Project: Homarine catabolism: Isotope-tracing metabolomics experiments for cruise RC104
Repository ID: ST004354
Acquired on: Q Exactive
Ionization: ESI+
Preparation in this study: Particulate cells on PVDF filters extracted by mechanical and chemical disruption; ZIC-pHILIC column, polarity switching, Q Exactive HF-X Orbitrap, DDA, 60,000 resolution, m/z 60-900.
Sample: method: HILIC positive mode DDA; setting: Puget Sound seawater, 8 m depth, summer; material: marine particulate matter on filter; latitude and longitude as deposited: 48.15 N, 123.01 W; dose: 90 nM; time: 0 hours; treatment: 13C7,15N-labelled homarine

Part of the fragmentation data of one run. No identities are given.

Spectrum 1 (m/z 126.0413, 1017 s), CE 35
61.885 11
80.028 13
89.971 11
101.026 71
102.022 79
103.020 20
103.026 85
119.036 51
119.104 11
120.014 15
120.033 100
121.015 54
121.030 11
121.036 57

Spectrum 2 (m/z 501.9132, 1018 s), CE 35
55.988 22
73.100 25
73.999 21
79.890 26
118.126 22
120.898 23
132.094 21
152.934 26
220.005 86
250.980 100
269.870 24
272.157 24
273.996 36
320.924 28
334.114 23
346.883 26
354.930 24
468.543 24

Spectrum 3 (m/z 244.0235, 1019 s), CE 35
100.025 17
102.122 4
118.035 17
161.971 5
173.190 5
179.981 31
197.992 100
202.997 14
215.957 12
221.008 26
226.180 5
233.968 9
238.935 6
238.972 9

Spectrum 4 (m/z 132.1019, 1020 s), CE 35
57.545 38
62.130 39
65.226 38
67.372 45
72.638 40
76.391 39
89.533 44
103.476 38
117.645 38
118.069 40
124.091 38
132.102 100

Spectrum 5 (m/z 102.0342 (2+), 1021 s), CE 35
56.966 40
57.071 5
58.066 5
60.958 100
67.511 17
74.061 23
74.097 15
76.516 9
79.019 48
88.024 30
90.526 6
97.008 24
120.024 7
169.559 4

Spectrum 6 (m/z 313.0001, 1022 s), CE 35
54.070 9
91.055 100
134.999 27
149.024 25
153.010 17
158.015 45
176.025 60
181.031 29
199.042 21
224.120 9
226.888 11
271.930 20
286.906 26
289.926 21
289.940 38
304.917 48
307.938 17

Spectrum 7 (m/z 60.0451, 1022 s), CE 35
60.045 100
60.058 27
60.064 82

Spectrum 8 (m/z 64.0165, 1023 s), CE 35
62.228 100

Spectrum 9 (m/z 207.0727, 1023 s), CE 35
100.025 30
118.035 16
129.105 13
130.163 13
143.030 100
161.041 34
166.046 17
198.971 22

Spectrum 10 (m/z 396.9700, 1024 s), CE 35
142.005 40
169.047 34
192.990 96
211.000 77
216.006 100
234.016 49
304.837 34
326.887 50
370.898 63
374.750 39

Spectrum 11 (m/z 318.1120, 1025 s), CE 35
146.067 4
201.007 6
219.017 9
230.033 15
248.044 50
254.033 28
268.049 10
270.064 17
272.044 13
272.080 18
286.060 6
288.075 17
290.090 80
295.096 75
313.106 100
318.112 14

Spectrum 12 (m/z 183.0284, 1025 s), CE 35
136.000 4
136.996 78
154.010 5
155.007 100
160.012 31
178.023 51
